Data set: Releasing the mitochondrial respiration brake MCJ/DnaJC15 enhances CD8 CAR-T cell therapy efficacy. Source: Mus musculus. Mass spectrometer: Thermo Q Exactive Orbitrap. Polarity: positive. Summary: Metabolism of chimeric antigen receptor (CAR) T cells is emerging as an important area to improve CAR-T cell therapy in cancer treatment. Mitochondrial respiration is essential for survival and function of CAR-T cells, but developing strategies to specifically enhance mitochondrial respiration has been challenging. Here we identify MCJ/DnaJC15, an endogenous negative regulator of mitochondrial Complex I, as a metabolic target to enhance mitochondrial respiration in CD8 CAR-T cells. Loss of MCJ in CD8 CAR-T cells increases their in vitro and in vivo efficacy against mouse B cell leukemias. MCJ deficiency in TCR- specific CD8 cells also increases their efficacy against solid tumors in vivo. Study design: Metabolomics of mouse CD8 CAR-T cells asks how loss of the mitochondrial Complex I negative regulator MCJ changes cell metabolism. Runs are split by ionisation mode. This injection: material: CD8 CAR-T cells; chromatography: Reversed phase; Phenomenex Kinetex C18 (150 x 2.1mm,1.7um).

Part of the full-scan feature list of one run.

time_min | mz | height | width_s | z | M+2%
1.38 | 186.956 | 9.9e5 | 5 | - | -
1.38 | 112.528 | 5.5e4 | 33 | - | -
1.39 | 150.014 | 7.8e5 | 18 | - | -
1.39 | 233.967 | 4.7e4 | 35 | - | -
1.39 | 100.011 | 1.1e5 | 68 | - | -
1.39 | 70.013 | 9.0e5 | 41 | - | -
1.40 | 74.531 | 5.5e4 | 2 | - | -
1.40 | 141.959 | 1.1e6 | 12 | - | -
1.41 | 88.023 | 6.0e4 | 27 | - | -
1.41 | 99.034 | 4.5e4 | 4 | - | -
1.41 | 143.070 | 3.9e4 | 25 | - | -
1.41 | 82.537 | 1.0e6 | 34 | - | -
1.41 | 202.078 | 8.1e5 | 4 | - | -
1.41 | 91.028 | 2.2e5 | 14 | - | -
1.41 | 149.060 | 5.6e4 | 3 | - | -
1.42 | 139.982 | 7.5e4 | 55 | - | -
1.42 | 120.081 | 8.1e5 | 3 | 1 | -
1.43 | 186.956 | 9.7e5 | 4 | - | -
1.43 | 157.999 | 5.6e4 | 4 | - | -
1.43 | 176.013 | 1.0e6 | 17 | - | -
1.43 | 79.018 | 6.0e5 | 55 | - | -
1.43 | 143.997 | 1.2e5 | 61 | - | -
1.43 | 380.149 | 1.1e5 | 3 | - | -
1.43 | 157.084 | 7.5e4 | 3 | - | -
1.43 | 83.038 | 1.2e5 | 5 | - | -
1.44 | 157.999 | 6.6e4 | 4 | - | -
1.45 | 143.040 | 1.2e6 | 12 | - | -
1.45 | 145.035 | 9.7e5 | 2 | - | -
1.45 | 235.039 | 4.4e4 | 3 | - | -
1.46 | 158.007 | 6.1e4 | 13 | - | -
1.46 | 237.221 | 4.0e4 | 52 | - | -
1.46 | 204.089 | 4.1e4 | 23 | - | -
1.47 | 99.531 | 2.7e5 | 58 | - | -
1.47 | 113.071 | 4.8e4 | 48 | - | -
1.48 | 157.999 | 5.0e4 | 3 | - | -
1.49 | 237.087 | 5.3e4 | 3 | - | -
1.50 | 186.956 | 9.3e5 | 4 | - | -
1.50 | 157.999 | 6.6e4 | 5 | - | -
1.51 | 71.029 | 6.0e4 | 13 | - | -
1.52 | 91.028 | 2.0e5 | 17 | - | -
1.54 | 202.078 | 8.2e5 | 6 | - | -
1.55 | 219.134 | 4.2e4 | 3 | - | -
1.56 | 103.039 | 5.6e4 | 42 | - | -
1.57 | 99.512 | 9.1e5 | 4 | - | -
1.57 | 157.999 | 4.3e4 | 9 | - | -
1.58 | 236.939 | 1.4e5 | 50 | - | -
1.59 | 186.956 | 9.5e5 | 6 | - | -
1.61 | 126.055 | 4.7e4 | 41 | - | -
1.61 | 100.076 | 2.3e5 | 21 | - | -
1.62 | 110.522 | 6.6e4 | 2 | - | -
1.62 | 180.138 | 4.0e4 | 4 | - | -
1.63 | 83.039 | 4.6e4 | 6 | - | -
1.64 | 234.079 | 5.2e5 | 4 | 1 | 5
1.64 | 110.522 | 7.4e4 | 3 | - | -
1.65 | 254.949 | 5.0e4 | 48 | - | -
1.65 | 143.034 | 4.4e4 | 14 | - | -
1.66 | 124.039 | 5.3e4 | 42 | - | -
1.66 | 303.884 | 8.3e4 | 22 | - | -
1.67 | 99.512 | 1.1e6 | 5 | - | -
1.67 | 202.078 | 8.0e5 | 5 | - | -
1.67 | 186.956 | 1.0e6 | 10 | 1 | -
1.68 | 275.889 | 4.3e4 | 14 | - | -
1.69 | 100.510 | 4.4e5 | 5 | - | -
1.69 | 240.181 | 3.7e5 | 2 | 1 | -
1.69 | 149.956 | 1.0e5 | 15 | - | -
1.69 | 212.149 | 7.0e4 | 2 | - | -
1.70 | 194.118 | 2.0e5 | 2 | - | -
1.70 | 204.967 | 8.3e4 | 36 | - | -
1.70 | 110.522 | 6.4e4 | 2 | - | -
1.70 | 210.112 | 7.4e4 | 2 | - | -
1.71 | 220.118 | 4.4e5 | 2 | 1 | 5
1.71 | 231.084 | 9.1e4 | 2 | - | -
1.71 | 209.102 | 5.9e4 | 1 | - | -
1.71 | 206.139 | 1.0e6 | 2 | 1 | -
1.71 | 549.078 | 5.7e5 | 1 | - | -
1.71 | 228.121 | 4.4e5 | 1 | 1 | -
1.71 | 549.580 | 1.8e5 | 1 | - | -
1.71 | 242.100 | 5.5e4 | 2 | - | -
1.71 | 384.115 | 4.4e4 | 1 | - | -
1.72 | 312.132 | 4.0e5 | 1 | 3 | -
1.72 | 200.603 | 1.9e5 | 2 | 2 | -
1.72 | 436.139 | 9.6e4 | 2 | - | -
1.72 | 203.139 | 8.2e4 | 2 | - | -
1.72 | 173.078 | 6.5e4 | 2 | - | -
1.72 | 189.123 | 4.4e4 | 1 | - | -
1.72 | 233.150 | 4.3e4 | 1 | - | -
1.72 | 187.094 | 8.9e4 | 2 | - | -
1.72 | 280.157 | 7.2e4 | 1 | 3 | -
1.73 | 396.544 | 1.6e5 | 1 | - | -
1.73 | 243.183 | 1.6e5 | 1 | - | -
1.73 | 286.176 | 4.6e4 | 1 | - | -
1.74 | 247.129 | 1.8e5 | 1 | - | -
1.74 | 830.756 | 1.7e5 | 2 | 2 | -
1.74 | 831.090 | 1.2e5 | 2 | - | -
1.74 | 623.569 | 8.3e4 | 1 | - | -
1.74 | 830.421 | 5.4e4 | 2 | - | -
1.74 | 439.676 | 4.8e4 | 1 | - | -
1.74 | 709.792 | 1.3e6 | 1 | - | -
1.74 | 828.090 | 1.2e6 | 1 | - | -
1.74 | 710.221 | 1.2e6 | 1 | - | -
